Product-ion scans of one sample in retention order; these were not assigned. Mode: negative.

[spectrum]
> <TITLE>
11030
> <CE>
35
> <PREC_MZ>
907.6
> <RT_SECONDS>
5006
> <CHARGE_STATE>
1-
Product m/z	relative abundance
453.3	100
507.5	10
553.6	16
596.3	11
745.2	8
819.7	8
845.5	13
861.3	8
863.5	17
873.9	17
875.0	8
886.9	13
888.9	12
890.1	17

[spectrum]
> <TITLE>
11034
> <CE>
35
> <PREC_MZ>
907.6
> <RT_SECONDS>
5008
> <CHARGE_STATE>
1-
Product m/z	relative abundance
255.2	30
269.0	15
453.3	100
563.5	14
604.8	14
713.1	21
778.3	35
787.6	16
809.1	14
845.6	45
861.0	20
861.8	18
863.4	60
886.9	66

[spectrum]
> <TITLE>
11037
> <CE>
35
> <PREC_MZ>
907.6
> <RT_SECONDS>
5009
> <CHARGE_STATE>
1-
Product m/z	relative abundance
453.3	100
454.5	36
673.7	17
762.6	11
774.7	17
824.3	52
826.1	48
834.7	16
864.4	61
888.1	27
890.3	45
891.4	77
893.1	15

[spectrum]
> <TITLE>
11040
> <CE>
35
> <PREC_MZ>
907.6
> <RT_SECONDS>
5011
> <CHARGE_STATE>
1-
Product m/z	relative abundance
255.2	14
407.2	11
453.3	100
607.5	43
732.4	13
749.1	20
756.1	17
785.4	30
795.4	11
845.0	21
861.3	14
875.5	37
886.7	28
889.5	13

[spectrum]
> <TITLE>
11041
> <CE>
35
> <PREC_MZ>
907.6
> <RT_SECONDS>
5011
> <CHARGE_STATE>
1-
Product m/z	relative abundance
255.3	14
308.2	24
454.0	100
536.2	18
549.8	11
558.3	12
760.6	13
771.6	17
846.3	19
850.8	27
854.5	27
860.1	9
872.3	13
876.3	13

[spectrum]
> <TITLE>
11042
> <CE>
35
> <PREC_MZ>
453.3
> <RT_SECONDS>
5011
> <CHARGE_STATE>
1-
Product m/z	relative abundance
197.0	4
197.9	1
199.1	2
217.0	1
255.2	62
256.3	62
257.3	100
393.3	2
409.5	1
411.2	1
419.2	2
437.4	4

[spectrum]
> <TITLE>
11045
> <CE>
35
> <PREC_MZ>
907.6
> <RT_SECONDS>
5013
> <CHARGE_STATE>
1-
Product m/z	relative abundance
255.6	28
285.5	15
290.5	20
432.2	10
453.0	6
792.9	11
807.2	34
830.3	25
846.2	37
848.7	14
862.3	17
863.7	39
888.0	100
888.7	7

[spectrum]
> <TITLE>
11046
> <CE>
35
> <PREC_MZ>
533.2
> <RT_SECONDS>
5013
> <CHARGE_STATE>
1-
Product m/z	relative abundance
178.1	8
193.1	100
339.2	20
341.1	2
353.2	3
461.4	2
473.5	2
487.6	3
488.6	3
489.3	9
491.4	3
496.4	2
497.7	4
512.7	2

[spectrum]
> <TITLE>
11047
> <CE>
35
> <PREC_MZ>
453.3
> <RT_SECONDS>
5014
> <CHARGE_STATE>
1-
Product m/z	relative abundance
197.1	2
198.2	2
199.1	1
215.2	1
216.0	1
255.2	57
256.3	63
257.3	100
393.5	2
395.4	1
409.2	1
411.4	1
437.2	2

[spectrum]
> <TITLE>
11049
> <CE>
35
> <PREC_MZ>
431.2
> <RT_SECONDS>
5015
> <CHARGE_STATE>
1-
Product m/z	relative abundance
145.0	100
146.0	24
163.1	4
270.1	4
285.3	4
286.1	5
367.0	1
389.5	2
414.2	5

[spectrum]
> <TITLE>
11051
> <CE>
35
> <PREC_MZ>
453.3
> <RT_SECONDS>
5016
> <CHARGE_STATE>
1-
Product m/z	relative abundance
197.1	2
215.2	1
255.2	100

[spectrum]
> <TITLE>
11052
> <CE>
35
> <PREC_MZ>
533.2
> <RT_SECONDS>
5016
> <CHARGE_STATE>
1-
Product m/z	relative abundance
178.1	5
193.1	100
283.3	2
339.1	16
453.1	2
457.2	2
489.0	6
489.9	2
491.6	3
497.3	4
498.2	7
514.6	7
515.4	5
517.2	2

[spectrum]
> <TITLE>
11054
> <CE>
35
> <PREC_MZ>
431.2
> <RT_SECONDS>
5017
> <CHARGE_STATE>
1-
Product m/z	relative abundance
145.0	100
146.1	22
163.1	5
270.0	2
285.2	5
286.2	2
387.7	1
388.5	1
413.2	2
414.4	3

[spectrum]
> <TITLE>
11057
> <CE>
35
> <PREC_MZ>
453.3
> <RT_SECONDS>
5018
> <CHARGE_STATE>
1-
Product m/z	relative abundance
197.2	2
215.1	1
255.3	100

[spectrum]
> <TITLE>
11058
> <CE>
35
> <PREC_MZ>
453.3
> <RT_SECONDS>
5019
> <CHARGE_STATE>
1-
Product m/z	relative abundance
197.1	2
215.1	2
255.2	47
256.3	100

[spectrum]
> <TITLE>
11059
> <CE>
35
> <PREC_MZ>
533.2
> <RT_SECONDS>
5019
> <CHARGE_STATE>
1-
Product m/z	relative abundance
193.1	100
300.6	3
339.3	11
341.1	5
381.3	2
459.4	2
471.2	2
489.4	9
491.4	2
496.3	3
497.3	2
498.2	3
515.3	8
517.2	2

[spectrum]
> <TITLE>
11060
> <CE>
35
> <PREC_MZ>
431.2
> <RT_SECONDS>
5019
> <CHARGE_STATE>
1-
Product m/z	relative abundance
145.0	100
146.0	13
163.0	6
285.2	6
286.3	2
413.2	1
414.3	2

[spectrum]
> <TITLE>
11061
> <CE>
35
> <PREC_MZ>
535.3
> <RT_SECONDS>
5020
Product m/z	relative abundance
194.2	3
243.0	2
253.3	41
300.3	6
339.9	2
449.3	2
457.4	2
464.1	4
475.8	2
489.1	100
490.8	4
493.6	2
499.1	2
517.3	6

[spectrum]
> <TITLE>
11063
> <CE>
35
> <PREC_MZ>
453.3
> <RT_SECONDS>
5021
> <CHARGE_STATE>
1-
Product m/z	relative abundance
197.1	2
215.1	1
255.2	100

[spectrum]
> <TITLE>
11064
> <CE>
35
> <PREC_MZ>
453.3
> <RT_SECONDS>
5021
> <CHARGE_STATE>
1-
Product m/z	relative abundance
197.1	2
215.1	1
255.3	48
256.3	100

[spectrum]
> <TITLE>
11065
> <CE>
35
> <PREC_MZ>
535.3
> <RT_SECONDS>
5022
Product m/z	relative abundance
193.0	3
241.1	2
253.2	33
300.0	3
460.9	3
479.4	2
489.1	100
491.5	7
497.4	3
498.1	2
499.3	4
504.0	3
516.8	4
517.6	11

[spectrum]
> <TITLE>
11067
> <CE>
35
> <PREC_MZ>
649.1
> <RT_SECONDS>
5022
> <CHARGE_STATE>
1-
Product m/z	relative abundance
215.2	6
219.2	3
290.0	2
405.9	4
438.7	2
481.5	2
570.7	3
585.3	3
588.5	10
589.4	3
590.3	5
603.2	9
605.1	100
605.9	2

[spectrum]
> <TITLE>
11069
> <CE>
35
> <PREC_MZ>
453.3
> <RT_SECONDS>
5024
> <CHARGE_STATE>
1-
Product m/z	relative abundance
197.1	3
215.2	2
255.3	100
256.3	70

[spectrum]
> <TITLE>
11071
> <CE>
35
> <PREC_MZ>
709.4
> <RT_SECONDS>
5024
Product m/z	relative abundance
249.1	7
279.3	100
429.5	2
447.3	12
459.3	13
471.2	2
475.1	1
477.2	16
499.0	2
515.0	1
527.7	2
547.4	2
648.4	1
691.4	7

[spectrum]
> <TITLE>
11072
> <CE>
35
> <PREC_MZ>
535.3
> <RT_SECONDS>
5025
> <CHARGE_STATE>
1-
Product m/z	relative abundance
253.3	44
300.3	4
340.3	2
343.1	6
377.0	2
461.1	2
467.2	2
470.0	2
473.6	2
489.1	100
491.1	8
497.2	3
503.1	3
517.3	7

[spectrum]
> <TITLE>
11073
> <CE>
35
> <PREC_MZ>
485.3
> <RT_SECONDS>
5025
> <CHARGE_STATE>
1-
Product m/z	relative abundance
280.2	31
281.2	23
414.3	5
421.4	7
422.4	46
423.4	10
428.3	13
429.4	26
430.5	32
456.3	7
468.4	8
469.6	15
470.3	100
471.3	47

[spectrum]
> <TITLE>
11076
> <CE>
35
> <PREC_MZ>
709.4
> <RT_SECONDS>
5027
Product m/z	relative abundance
241.0	2
249.1	9
279.3	100
280.4	2
387.1	2
443.2	2
447.3	11
459.2	11
477.3	16
515.0	2
573.4	2
605.7	2
662.7	4
691.4	12

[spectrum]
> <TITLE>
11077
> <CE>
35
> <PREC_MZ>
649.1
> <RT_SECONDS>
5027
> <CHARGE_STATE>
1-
Product m/z	relative abundance
253.4	2
305.3	2
379.4	7
449.4	3
483.1	4
503.4	3
519.5	4
585.0	6
589.3	7
605.1	100
606.0	4
629.2	2
630.5	9
631.4	5

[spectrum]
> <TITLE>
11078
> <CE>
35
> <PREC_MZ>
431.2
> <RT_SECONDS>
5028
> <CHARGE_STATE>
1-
Product m/z	relative abundance
145.1	100
145.9	68
147.0	14
152.9	3
163.0	3
285.1	3
286.4	7
287.4	4
359.4	2
387.2	15
389.5	2
397.4	5
414.5	4
415.4	12

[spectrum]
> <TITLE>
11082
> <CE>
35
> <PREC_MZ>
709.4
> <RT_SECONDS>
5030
Product m/z	relative abundance
223.1	5
241.0	4
249.2	5
279.3	100
447.3	14
458.3	2
459.3	5
471.3	4
477.3	18
515.2	2
564.4	2
591.5	2
665.3	1
691.5	9

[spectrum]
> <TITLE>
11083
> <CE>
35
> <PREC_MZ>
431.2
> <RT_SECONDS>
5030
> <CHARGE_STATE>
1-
Product m/z	relative abundance
145.0	100
146.1	67
146.9	15
152.9	2
163.1	4
286.1	10
287.2	2
343.2	2
387.1	19
389.2	3
397.4	3
414.4	6
415.5	9
429.2	2

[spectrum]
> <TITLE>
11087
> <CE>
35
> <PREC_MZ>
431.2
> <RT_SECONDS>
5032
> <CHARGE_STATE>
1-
Product m/z	relative abundance
145.0	100
163.1	5
285.3	7
413.3	4

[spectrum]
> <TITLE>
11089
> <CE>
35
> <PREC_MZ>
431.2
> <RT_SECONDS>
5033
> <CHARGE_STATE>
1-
Product m/z	relative abundance
145.0	100
146.0	68
147.0	10
163.1	4
164.4	2
285.2	2
286.3	4
287.3	3
386.6	2
387.3	11
388.3	2
389.4	3
405.2	2
415.3	7

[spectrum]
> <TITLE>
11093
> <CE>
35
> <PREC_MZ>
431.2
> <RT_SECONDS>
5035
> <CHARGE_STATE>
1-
Product m/z	relative abundance
145.0	100
163.1	4
285.3	8
387.3	1
413.2	2

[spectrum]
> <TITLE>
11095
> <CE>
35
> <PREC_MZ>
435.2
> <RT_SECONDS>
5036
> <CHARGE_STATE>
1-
Product m/z	relative abundance
146.1	1
333.1	3
347.4	1
391.2	100
417.5	2

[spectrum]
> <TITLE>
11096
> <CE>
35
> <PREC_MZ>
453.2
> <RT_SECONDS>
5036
Product m/z	relative abundance
145.0	2
197.1	2
215.1	1
255.2	100
289.2	1
307.3	2
407.3	3
409.2	6

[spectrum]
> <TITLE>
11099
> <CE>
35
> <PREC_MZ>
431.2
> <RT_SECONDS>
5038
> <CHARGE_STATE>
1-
Product m/z	relative abundance
145.0	100
163.1	3
285.3	7
413.3	2

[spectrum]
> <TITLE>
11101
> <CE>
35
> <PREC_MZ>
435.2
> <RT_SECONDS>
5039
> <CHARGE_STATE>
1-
Product m/z	relative abundance
333.2	5
391.2	100
417.2	3

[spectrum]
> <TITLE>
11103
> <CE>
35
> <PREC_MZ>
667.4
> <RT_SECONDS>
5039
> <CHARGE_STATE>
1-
Product m/z	relative abundance
213.1	12
231.2	77
235.2	16
255.2	100
305.4	10
311.5	15
337.2	14
397.2	53
415.2	32
425.3	12
435.3	10
453.3	63
631.6	20
649.5	15

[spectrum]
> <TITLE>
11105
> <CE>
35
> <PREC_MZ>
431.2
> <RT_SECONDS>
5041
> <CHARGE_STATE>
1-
Product m/z	relative abundance
145.0	100
146.1	10
163.1	4
285.3	6
286.3	2
413.3	2
414.4	1

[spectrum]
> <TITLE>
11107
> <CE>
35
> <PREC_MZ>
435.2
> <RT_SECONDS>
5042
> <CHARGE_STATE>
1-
Product m/z	relative abundance
333.2	4
391.3	100
416.9	1

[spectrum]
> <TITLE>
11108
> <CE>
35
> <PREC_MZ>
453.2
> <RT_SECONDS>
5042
Product m/z	relative abundance
145.0	5
197.2	2
215.1	1
255.3	100
289.3	2
307.3	4
389.3	1
407.4	7
409.4	8
435.3	2

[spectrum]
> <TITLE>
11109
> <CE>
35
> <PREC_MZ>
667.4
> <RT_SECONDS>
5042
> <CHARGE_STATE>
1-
Product m/z	relative abundance
231.2	98
255.4	63
277.3	11
295.0	12
397.3	100
411.3	18
415.2	66
417.5	14
453.4	77
579.5	12
621.2	59
624.8	21
647.8	17
649.5	33

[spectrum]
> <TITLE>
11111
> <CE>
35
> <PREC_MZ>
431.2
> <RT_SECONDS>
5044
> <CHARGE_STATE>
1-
Product m/z	relative abundance
145.0	100
146.0	15
163.0	5
267.2	1
285.3	6
286.2	3
413.4	1
414.4	2

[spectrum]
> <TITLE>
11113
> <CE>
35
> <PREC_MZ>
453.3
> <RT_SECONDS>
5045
Product m/z	relative abundance
144.9	5
163.1	1
197.1	2
255.3	100
289.4	2
307.3	4
391.6	1
407.4	10
408.8	1
409.4	10
435.4	4

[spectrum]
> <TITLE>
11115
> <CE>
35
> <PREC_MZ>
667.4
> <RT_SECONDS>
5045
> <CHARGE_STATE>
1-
Product m/z	relative abundance
212.9	25
231.1	46
235.0	26
255.3	66
305.1	14
397.2	100
415.2	42
441.4	24
453.5	41
621.0	16
621.8	18
623.6	16
649.6	36
653.2	14

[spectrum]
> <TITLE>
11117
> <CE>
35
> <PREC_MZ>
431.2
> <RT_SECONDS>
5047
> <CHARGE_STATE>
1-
Product m/z	relative abundance
144.9	100
146.1	16
163.1	6
285.3	5
286.2	2
387.7	1
388.4	1
413.2	3

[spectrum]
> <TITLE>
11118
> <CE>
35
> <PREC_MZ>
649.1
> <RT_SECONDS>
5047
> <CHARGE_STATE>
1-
Product m/z	relative abundance
351.5	3
355.6	2
408.3	2
413.5	2
448.7	3
503.1	3
524.7	3
584.9	2
588.1	3
602.1	3
605.1	100
606.0	2
630.7	4
631.6	8

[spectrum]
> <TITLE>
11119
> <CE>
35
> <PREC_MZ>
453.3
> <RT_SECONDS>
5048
Product m/z	relative abundance
145.0	3
163.1	1
197.0	2
215.0	3
255.3	100
289.2	3
307.3	4
391.3	2
407.3	11
408.8	2
409.4	10
417.3	1
435.3	5

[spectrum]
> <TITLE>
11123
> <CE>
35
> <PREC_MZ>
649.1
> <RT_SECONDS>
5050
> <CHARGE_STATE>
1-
Product m/z	relative abundance
253.3	6
279.2	4
360.3	5
425.1	4
427.3	4
556.2	4
589.2	3
603.3	9
604.6	27
605.3	100
617.5	3
630.4	15
631.5	8
647.3	5

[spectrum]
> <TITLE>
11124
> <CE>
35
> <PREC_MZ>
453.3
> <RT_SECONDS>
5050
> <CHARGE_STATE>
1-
Product m/z	relative abundance
145.1	1
163.1	1
197.1	2
200.9	2
255.3	100
289.0	4
307.2	2
389.3	2
407.3	15
409.3	9
434.7	2
435.4	4

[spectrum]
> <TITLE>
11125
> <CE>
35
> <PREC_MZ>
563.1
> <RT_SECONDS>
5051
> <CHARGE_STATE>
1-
Product m/z	relative abundance
269.1	100
311.2	7
388.3	2
413.0	2
431.1	28
443.2	9
468.3	1
475.2	2
488.8	2
491.7	2
517.1	3
519.3	4
542.9	3
545.4	4

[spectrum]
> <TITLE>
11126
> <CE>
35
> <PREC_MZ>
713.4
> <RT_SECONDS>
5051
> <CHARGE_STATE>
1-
Product m/z	relative abundance
282.5	8
339.4	14
403.6	7
457.3	8
459.3	76
460.3	8
461.2	7
476.1	8
577.4	6
650.3	7
667.3	100
683.0	15
693.0	29
695.4	58

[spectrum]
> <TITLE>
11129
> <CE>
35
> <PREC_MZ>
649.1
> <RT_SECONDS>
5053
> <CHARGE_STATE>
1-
Product m/z	relative abundance
297.7	4
355.4	4
449.3	4
557.1	4
574.2	4
591.6	4
594.8	4
603.2	5
605.1	100
606.1	5
613.5	4
618.3	6
631.1	7
631.8	6

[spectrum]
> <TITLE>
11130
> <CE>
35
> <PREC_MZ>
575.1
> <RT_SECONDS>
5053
Product m/z	relative abundance
338.9	1
457.2	4
459.4	1
486.8	1
491.1	2
500.2	2
501.1	18
512.2	1
519.1	4
528.4	1
529.7	3
531.1	100
538.4	1
557.3	4

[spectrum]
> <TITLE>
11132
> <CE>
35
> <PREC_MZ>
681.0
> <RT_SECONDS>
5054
Product m/z	relative abundance
191.0	36
250.4	31
281.1	49
330.9	45
381.1	57
431.2	36
583.2	39
603.2	70
636.0	33
637.2	57
644.5	50
658.6	43
662.4	100
663.5	34

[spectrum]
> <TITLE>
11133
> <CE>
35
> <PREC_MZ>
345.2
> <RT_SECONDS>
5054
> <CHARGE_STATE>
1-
Product m/z	relative abundance
113.0	14
159.0	8
160.9	39
183.1	100
256.8	5
273.0	6
282.8	8
285.2	8
299.0	7
300.9	23
301.6	10
320.0	6
327.0	75
328.0	6

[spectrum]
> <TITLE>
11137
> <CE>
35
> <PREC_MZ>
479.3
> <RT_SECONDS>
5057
Product m/z	relative abundance
281.3	100
392.9	2
433.3	2
435.3	1
461.4	3
463.4	1

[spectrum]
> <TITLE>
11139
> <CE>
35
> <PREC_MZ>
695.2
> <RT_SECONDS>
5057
Product m/z	relative abundance
227.2	3
249.3	2
279.2	5
441.4	11
443.5	2
462.3	2
463.4	10
501.2	100
631.0	43
637.6	2
651.1	2
667.2	3
677.1	13
677.8	3

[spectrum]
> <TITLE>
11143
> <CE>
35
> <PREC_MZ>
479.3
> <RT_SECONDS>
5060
Product m/z	relative abundance
215.1	2
281.2	100
282.3	2
435.2	2
461.0	1
463.4	1

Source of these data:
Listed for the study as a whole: Petroselinum crispum, blank sample
MS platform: LTQ-FT (Thermo Fisher Scientific)
Sample: tissue: shoot; cultivar: Paramount; treatment: greenhouse grown, 15N labeled; organism: Petroselinum crispum
Study: LC-MS analysis of parsley
Accession: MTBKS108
